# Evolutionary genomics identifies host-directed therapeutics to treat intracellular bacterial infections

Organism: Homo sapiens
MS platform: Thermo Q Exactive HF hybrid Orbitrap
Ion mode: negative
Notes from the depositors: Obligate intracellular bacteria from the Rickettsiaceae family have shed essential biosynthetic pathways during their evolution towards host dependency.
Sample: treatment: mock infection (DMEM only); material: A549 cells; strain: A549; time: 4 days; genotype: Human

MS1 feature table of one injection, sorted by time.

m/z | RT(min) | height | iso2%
197.8080 | 6.49 | 1.3e5 | -
166.8331 | 6.49 | 1.2e5 | -
289.0032 | 6.49 | 1.2e5 | -
61.9882 | 6.50 | 1.2e6 | -
164.8360 | 6.50 | 1.1e6 | -
496.2686 | 6.50 | 1.1e6 | 6
187.8609 | 6.50 | 5.2e5 | -
625.3368 | 6.50 | 1.6e5 | 21
593.2737 | 6.50 | 4.4e5 | -
66.5921 | 6.53 | 3.2e5 | -
66.5933 | 6.53 | 2.1e5 | -
667.3086 | 6.53 | 1.6e5 | -
302.1510 | 6.53 | 1.4e5 | -
149.8302 | 6.53 | 1.3e5 | -
166.0179 | 6.53 | 1.1e5 | -
599.0431 | 6.53 | 9.9e4 | -
61.9882 | 6.56 | 1.1e6 | -
91.0066 | 6.56 | 9.9e4 | -
132.8678 | 6.56 | 6.3e5 | -
569.2737 | 6.56 | 5.9e5 | -
261.1279 | 6.56 | 4.8e5 | 5
189.8580 | 6.56 | 2.4e5 | -
585.3052 | 6.56 | 1.1e5 | -
180.8996 | 6.57 | 1.8e5 | -
583.3258 | 6.57 | 1.0e5 | -
299.1169 | 6.57 | 1.7e5 | 37
144.0301 | 6.57 | 1.2e5 | -
172.8677 | 6.58 | 1.3e5 | -
190.0179 | 6.58 | 1.1e5 | -
170.8708 | 6.58 | 2.2e5 | -
126.8809 | 6.58 | 1.1e5 | -
134.8651 | 6.59 | 4.8e5 | -
136.8630 | 6.59 | 2.1e5 | -
162.8027 | 6.59 | 1.4e5 | -
132.8678 | 6.60 | 7.7e5 | -
92.9280 | 6.60 | 1.2e6 | -
297.8691 | 6.60 | 6.5e5 | 89
209.8337 | 6.60 | 5.1e5 | -
181.8375 | 6.60 | 3.7e5 | -
179.8404 | 6.60 | 3.4e5 | -
261.8923 | 6.60 | 3.3e5 | -
215.8684 | 6.60 | 3.2e5 | -
301.8630 | 6.60 | 2.4e5 | -
217.8654 | 6.60 | 2.2e5 | -
173.0041 | 6.60 | 2.2e5 | -
263.8895 | 6.60 | 2.0e5 | -
125.8729 | 6.60 | 2.0e5 | -
264.1491 | 6.60 | 1.7e5 | -
154.9281 | 6.60 | 1.3e5 | -
161.8497 | 6.60 | 1.2e5 | -
127.8701 | 6.60 | 1.2e5 | -
203.8443 | 6.60 | 1.1e5 | -
327.1350 | 6.61 | 6.6e5 | -
363.1118 | 6.61 | 5.9e5 | 22
293.1507 | 6.61 | 5.1e5 | -
256.8219 | 6.61 | 4.8e5 | -
258.8189 | 6.61 | 4.8e5 | -
261.8131 | 6.61 | 3.0e5 | -
221.9028 | 6.61 | 2.1e5 | -
221.8423 | 6.61 | 2.0e5 | -
152.8835 | 6.61 | 1.2e5 | -
267.0212 | 6.61 | 1.2e5 | -
134.9432 | 6.62 | 7.7e5 | -
193.8155 | 6.62 | 7.2e5 | -
253.8267 | 6.62 | 4.5e5 | -
219.8453 | 6.62 | 3.1e5 | -
198.8083 | 6.62 | 3.0e5 | -
311.1184 | 6.62 | 3.0e5 | -
329.1273 | 6.62 | 2.7e5 | -
267.0810 | 6.62 | 2.1e5 | -
159.8452 | 6.62 | 1.9e5 | -
260.8159 | 6.62 | 1.5e5 | -
184.9855 | 6.62 | 1.4e5 | -
331.1243 | 6.62 | 1.3e5 | -
108.9019 | 6.62 | 1.1e5 | -
287.0286 | 6.62 | 1.0e5 | -
80.9748 | 6.63 | 1.2e6 | -
161.8424 | 6.63 | 6.9e5 | 81
166.8329 | 6.63 | 6.0e5 | 9
172.8423 | 6.63 | 5.5e5 | -
174.8394 | 6.63 | 4.5e5 | -
219.0444 | 6.63 | 3.9e5 | -
249.0550 | 6.63 | 3.6e5 | -
78.9590 | 6.63 | 3.5e5 | -
285.0317 | 6.63 | 2.5e5 | -
176.8366 | 6.63 | 1.6e5 | -
315.8333 | 6.63 | 1.3e5 | -
163.8972 | 6.63 | 1.2e5 | -
232.0826 | 6.63 | 1.2e5 | -
400.1641 | 6.63 | 1.2e5 | -
203.7990 | 6.63 | 1.0e5 | -
208.9346 | 6.63 | 7.3e5 | -
174.9468 | 6.63 | 4.1e5 | -
261.1277 | 6.63 | 3.5e5 | -
210.9315 | 6.63 | 3.4e5 | -
255.0211 | 6.63 | 2.5e5 | -
297.1042 | 6.63 | 1.3e5 | -
91.0203 | 6.65 | 1.8e5 | -
249.0550 | 6.71 | 1.2e6 | 4
285.0317 | 6.71 | 8.1e5 | 35
213.8796 | 6.71 | 1.3e5 | -
115.9206 | 6.72 | 1.3e6 | -
151.8739 | 6.73 | 1.8e5 | -
154.8686 | 6.73 | 4.0e5 | -
160.8059 | 6.73 | 1.4e5 | -
100.9336 | 6.74 | 1.2e6 | -
248.9793 | 6.74 | 1.6e5 | -
356.9829 | 6.74 | 1.5e5 | -
354.9859 | 6.74 | 1.4e5 | -
250.9763 | 6.74 | 1.3e5 | -
89.0244 | 6.75 | 1.3e6 | -
157.8626 | 6.75 | 4.1e5 | -
328.4842 | 6.75 | 1.3e5 | -
145.9235 | 6.75 | 1.3e5 | -
663.2924 | 6.75 | 3.2e5 | -
329.4828 | 6.75 | 1.6e5 | -
134.9240 | 6.75 | 1.6e5 | -
462.9894 | 6.75 | 1.4e5 | -
409.9861 | 6.75 | 1.2e5 | -
134.8667 | 6.76 | 1.7e5 | -
100.9336 | 6.78 | 1.3e6 | -
144.9233 | 6.78 | 9.4e5 | -
174.8288 | 6.78 | 5.7e5 | -
108.9015 | 6.78 | 4.2e5 | -
247.1121 | 6.78 | 2.2e5 | -
133.9235 | 6.78 | 2.0e5 | -
176.8259 | 6.78 | 1.6e5 | -
194.9057 | 6.78 | 1.5e5 | -
330.4815 | 6.78 | 1.2e5 | -
283.0889 | 6.78 | 1.0e5 | -
110.8989 | 6.78 | 7.6e5 | -
132.9001 | 6.78 | 5.2e5 | -
101.9337 | 6.78 | 1.4e5 | -
355.9842 | 6.78 | 1.4e5 | -
117.9286 | 6.78 | 1.2e5 | -
102.9568 | 6.78 | 1.2e5 | -
72.9431 | 6.80 | 7.2e5 | -
123.9491 | 6.80 | 1.7e5 | -
74.9401 | 6.80 | 1.2e5 | -
116.9284 | 6.80 | 1.2e6 | -
135.8947 | 6.80 | 1.2e6 | 34
140.9758 | 6.80 | 7.8e5 | -
142.9727 | 6.80 | 7.6e5 | -
87.9726 | 6.80 | 5.8e5 | -
99.9258 | 6.80 | 5.6e5 | -
195.9760 | 6.80 | 5.5e5 | -
193.9789 | 6.80 | 4.9e5 | -
89.9696 | 6.80 | 3.8e5 | -
197.9731 | 6.80 | 3.2e5 | -
144.9698 | 6.80 | 2.5e5 | -
116.9208 | 6.80 | 2.4e5 | -
301.9825 | 6.80 | 2.2e5 | -
150.8894 | 6.80 | 2.1e5 | -
303.9794 | 6.80 | 2.1e5 | -
125.9462 | 6.80 | 1.9e5 | -
113.9261 | 6.80 | 1.2e5 | -
138.8899 | 6.80 | 1.2e5 | -
246.9822 | 6.80 | 1.1e5 | -
106.9227 | 6.80 | 1.1e5 | -
769.8099 | 6.83 | 1.0e5 | -
81.9782 | 6.84 | 1.5e5 | -
148.8726 | 6.85 | 2.3e5 | -
146.8755 | 6.86 | 6.2e5 | -
144.8785 | 6.86 | 6.0e5 | -
237.8348 | 6.86 | 5.3e5 | -
239.8319 | 6.86 | 3.0e5 | -
130.9575 | 6.86 | 1.6e5 | -
241.8292 | 6.86 | 1.3e5 | -
122.9258 | 6.86 | 1.3e5 | -
271.9057 | 6.86 | 1.1e5 | -
396.8444 | 6.86 | 1.1e5 | -
504.8482 | 6.86 | 1.1e5 | -
485.9156 | 6.86 | 1.1e5 | -
114.8940 | 6.87 | 7.2e5 | -
262.7587 | 6.87 | 5.4e5 | -
311.7673 | 6.87 | 1.3e5 | -
483.9185 | 6.87 | 1.1e5 | -
334.6941 | 6.87 | 1.2e6 | -
330.6996 | 6.87 | 8.5e5 | -
336.6914 | 6.87 | 5.7e5 | -
408.6264 | 6.87 | 3.6e5 | -
406.6295 | 6.87 | 3.6e5 | -
482.5592 | 6.87 | 2.0e5 | -
264.7563 | 6.87 | 1.1e5 | -
410.6237 | 6.88 | 2.1e5 | -
404.6321 | 6.88 | 1.9e5 | -
480.5619 | 6.88 | 1.7e5 | -
338.6889 | 6.88 | 1.6e5 | -
484.5565 | 6.88 | 1.4e5 | -
366.7674 | 6.89 | 1.3e5 | -
110.8954 | 6.89 | 5.7e5 | -
188.8263 | 6.89 | 4.0e5 | -
235.8377 | 6.89 | 3.5e5 | -
80.9888 | 6.89 | 2.3e5 | -
290.8380 | 6.89 | 1.5e5 | -
324.9089 | 6.89 | 1.4e5 | -
345.8383 | 6.89 | 1.4e5 | -
364.7704 | 6.89 | 9.8e4 | -
110.9213 | 6.90 | 1.1e6 | -
216.9053 | 6.90 | 3.2e5 | -
214.9083 | 6.90 | 2.8e5 | -
161.9051 | 6.90 | 2.5e5 | -
110.9049 | 6.90 | 2.1e5 | -
163.9021 | 6.90 | 2.0e5 | -
322.9117 | 6.90 | 1.9e5 | -
218.9024 | 6.90 | 1.7e5 | -
343.8411 | 6.90 | 1.6e5 | -
292.8352 | 6.90 | 1.2e5 | -
377.9121 | 6.90 | 1.2e5 | -
398.8416 | 6.90 | 1.2e5 | -
269.9085 | 6.91 | 1.8e5 | -
375.9153 | 6.91 | 1.1e5 | -
110.9216 | 6.94 | 2.4e5 | -
301.9823 | 6.94 | 1.4e5 | -
303.9794 | 6.94 | 1.3e5 | -
70.9460 | 6.95 | 8.2e5 | -
108.9231 | 6.95 | 3.4e5 | -
89.9696 | 6.95 | 2.7e5 | -
248.9791 | 6.95 | 1.4e5 | -
278.0547 | 6.95 | 1.3e5 | -
246.9821 | 6.95 | 1.0e5 | -
144.9916 | 6.96 | 2.0e5 | -
82.9583 | 6.96 | 1.8e5 | -
82.9855 | 6.96 | 1.4e5 | -
68.9957 | 6.96 | 6.5e5 | -
288.7784 | 6.96 | 6.5e5 | -
156.8656 | 6.96 | 4.6e5 | -
290.7753 | 6.96 | 2.3e5 | -
84.0090 | 6.96 | 1.9e5 | -
82.9577 | 6.96 | 1.6e5 | -
213.8797 | 6.96 | 1.2e5 | -
157.8626 | 6.97 | 6.8e5 | -
154.8686 | 6.97 | 5.8e5 | -
151.8739 | 6.97 | 3.0e5 | -
175.8395 | 6.97 | 1.1e5 | -
194.9886 | 6.97 | 1.0e5 | -
172.8423 | 6.98 | 1.2e6 | -
174.8394 | 6.98 | 1.1e6 | -
176.8365 | 6.98 | 3.7e5 | -
197.8561 | 6.98 | 3.5e5 | -
195.8583 | 6.98 | 2.6e5 | -
173.8426 | 6.98 | 1.8e5 | -
191.8163 | 6.98 | 9.7e5 | -
136.8630 | 6.98 | 5.0e5 | -
82.9860 | 6.98 | 1.7e5 | -
138.8599 | 6.98 | 1.5e5 | -
192.8165 | 6.98 | 1.4e5 | -
159.8603 | 6.98 | 9.9e4 | -
161.8424 | 6.99 | 1.3e6 | -
96.9696 | 6.99 | 8.2e5 | -
168.8320 | 6.99 | 4.7e5 | -
159.8451 | 6.99 | 3.0e5 | -
132.9462 | 6.99 | 2.8e5 | -
197.7914 | 6.99 | 2.5e5 | -
157.8552 | 6.99 | 2.1e5 | -
201.8450 | 6.99 | 1.9e5 | -
129.0193 | 6.99 | 1.8e5 | -
200.8053 | 7.00 | 1.2e6 | -
195.7623 | 7.00 | 1.2e6 | -
199.7543 | 7.00 | 7.0e5 | -
197.7960 | 7.00 | 7.0e5 | -
119.0540 | 7.00 | 6.8e5 | -
260.7614 | 7.00 | 4.4e5 | -
197.8218 | 7.00 | 4.4e5 | -
133.0666 | 7.00 | 4.1e5 | -
105.0193 | 7.00 | 4.0e5 | -
408.6267 | 7.00 | 3.4e5 | -
195.8246 | 7.00 | 3.4e5 | -
158.0822 | 7.00 | 2.7e5 | -
199.8189 | 7.00 | 2.0e5 | -
211.8739 | 7.00 | 1.9e5 | -
201.7510 | 7.00 | 1.7e5 | -
336.6916 | 7.00 | 4.3e5 | -
94.9250 | 7.00 | 2.4e5 | -
410.6238 | 7.00 | 2.2e5 | -
484.5566 | 7.00 | 1.5e5 | -
330.6997 | 7.01 | 3.8e5 | -
128.0352 | 7.02 | 1.0e6 | -
332.6969 | 7.02 | 8.1e5 | -
258.7642 | 7.02 | 7.8e5 | -
334.6940 | 7.02 | 6.1e5 | -
256.7670 | 7.02 | 5.7e5 | -
183.0822 | 7.02 | 5.4e5 | -
406.6292 | 7.02 | 3.9e5 | -
102.0196 | 7.02 | 3.9e5 | -
221.9028 | 7.02 | 3.3e5 | -
482.5593 | 7.02 | 2.4e5 | -
315.8331 | 7.02 | 2.0e5 | -
142.0508 | 7.02 | 1.9e5 | -
255.8977 | 7.02 | 1.8e5 | -
131.0349 | 7.02 | 1.8e5 | -
556.4916 | 7.02 | 1.5e5 | -
258.8188 | 7.02 | 1.0e6 | -
87.0087 | 7.02 | 9.5e5 | -
116.0352 | 7.02 | 7.6e5 | -
221.8424 | 7.02 | 6.0e5 | -
184.0073 | 7.02 | 4.4e5 | -
88.0040 | 7.02 | 3.3e5 | -
145.0506 | 7.02 | 2.5e5 | -
213.8714 | 7.02 | 2.2e5 | -
241.8241 | 7.02 | 2.1e5 | -
243.0622 | 7.02 | 1.6e5 | -
112.9992 | 7.02 | 1.6e5 | -
130.0509 | 7.02 | 1.6e5 | -
178.0509 | 7.02 | 1.6e5 | -
63.9569 | 7.02 | 1.4e5 | -
99.0087 | 7.02 | 1.1e5 | -
138.0196 | 7.02 | 1.0e5 | -
130.9575 | 7.03 | 2.3e5 | -
255.7488 | 7.03 | 1.9e5 | -
121.0294 | 7.03 | 1.4e5 | -
317.8301 | 7.03 | 1.3e5 | -
64.4562 | 7.03 | 1.3e5 | -
212.0749 | 7.04 | 2.6e5 | -
228.0699 | 7.04 | 1.1e5 | -
256.8220 | 7.05 | 1.0e6 | -
253.8268 | 7.05 | 8.8e5 | -
144.0665 | 7.05 | 1.9e5 | -
239.8271 | 7.05 | 1.8e5 | -
84.0091 | 7.05 | 1.4e5 | -
298.8071 | 7.05 | 1.1e5 | -
261.8130 | 7.06 | 8.0e5 | -
132.0124 | 7.06 | 4.0e5 | -
257.7415 | 7.06 | 1.6e5 | -
94.9950 | 7.06 | 1.6e5 | -
64.4553 | 7.06 | 1.6e5 | -
63.9560 | 7.06 | 1.6e5 | -
316.7227 | 7.06 | 1.3e5 | -
260.8159 | 7.07 | 3.5e5 | -
207.7801 | 7.07 | 1.0e5 | -
195.8150 | 7.07 | 1.4e6 | -
386.6353 | 7.07 | 1.3e5 | -
137.0243 | 7.07 | 1.3e5 | -
161.8497 | 7.08 | 5.9e5 | -
163.8468 | 7.08 | 4.8e5 | -
92.9280 | 7.08 | 3.8e5 | -
129.0557 | 7.08 | 2.3e5 | -
91.0193 | 7.08 | 2.1e5 | -
207.8915 | 7.08 | 1.5e5 | -
205.8936 | 7.08 | 1.4e5 | -
283.8169 | 7.08 | 1.8e5 | -
90.9883 | 7.08 | 1.7e5 | -
199.8190 | 7.08 | 1.5e5 | -
125.8730 | 7.09 | 7.6e5 | -
187.0377 | 7.09 | 2.8e5 | -
206.8398 | 7.09 | 2.4e5 | -
151.0610 | 7.09 | 1.7e5 | -
203.8442 | 7.10 | 6.9e5 | -
197.0667 | 7.10 | 2.0e5 | -
208.8370 | 7.10 | 2.0e5 | -
197.7572 | 7.11 | 1.1e6 | -
127.8701 | 7.11 | 5.1e5 | -
211.8307 | 7.11 | 3.7e5 | -
92.0070 | 7.11 | 3.2e5 | -
434.5792 | 7.11 | 2.6e5 | -
122.8941 | 7.11 | 2.3e5 | -
159.8599 | 7.11 | 2.1e5 | -
199.8735 | 7.11 | 2.1e5 | -
165.8438 | 7.11 | 2.0e5 | -
441.6811 | 7.11 | 1.8e5 | -
177.8448 | 7.11 | 1.6e5 | -
201.7495 | 7.11 | 1.3e5 | -
164.7974 | 7.11 | 1.1e5 | -
439.6843 | 7.11 | 1.1e5 | -
126.9049 | 7.11 | 8.3e5 | -
75.0087 | 7.11 | 5.9e5 | -
183.8344 | 7.11 | 4.0e5 | -
199.8534 | 7.11 | 2.4e5 | -
170.9021 | 7.11 | 1.7e5 | -
432.5822 | 7.11 | 1.3e5 | -
235.9260 | 7.12 | 2.7e5 | -
163.8972 | 7.13 | 1.4e5 | -
201.8706 | 7.13 | 1.4e5 | -
215.8684 | 7.13 | 1.4e6 | -
299.8660 | 7.13 | 9.9e5 | -
297.8690 | 7.13 | 9.6e5 | -
217.8655 | 7.13 | 8.1e5 | -
94.9250 | 7.13 | 2.3e5 | -
265.8862 | 7.13 | 1.0e5 | -
261.8923 | 7.14 | 6.0e5 | -
195.8630 | 7.14 | 4.6e5 | -
263.8894 | 7.14 | 4.1e5 | -
301.8630 | 7.14 | 3.4e5 | -
219.8625 | 7.14 | 1.3e5 | -
162.8308 | 7.16 | 2.1e5 | -
276.0176 | 7.16 | 1.8e5 | -
225.8973 | 7.16 | 1.4e5 | -
265.9888 | 7.16 | 1.1e5 | -
240.1038 | 7.17 | 5.7e5 | -
160.8340 | 7.17 | 2.2e5 | -
197.7535 | 7.17 | 2.2e5 | -
91.0200 | 7.17 | 2.1e5 | -
189.8694 | 7.17 | 1.3e5 | -
115.9206 | 7.17 | 1.2e5 | -
187.9416 | 7.17 | 1.2e5 | -
130.0872 | 7.18 | 1.7e5 | -
269.8448 | 7.18 | 1.1e5 | -
318.0610 | 7.18 | 6.6e5 | -
220.0826 | 7.18 | 1.0e5 | -
282.0843 | 7.19 | 1.3e6 | -
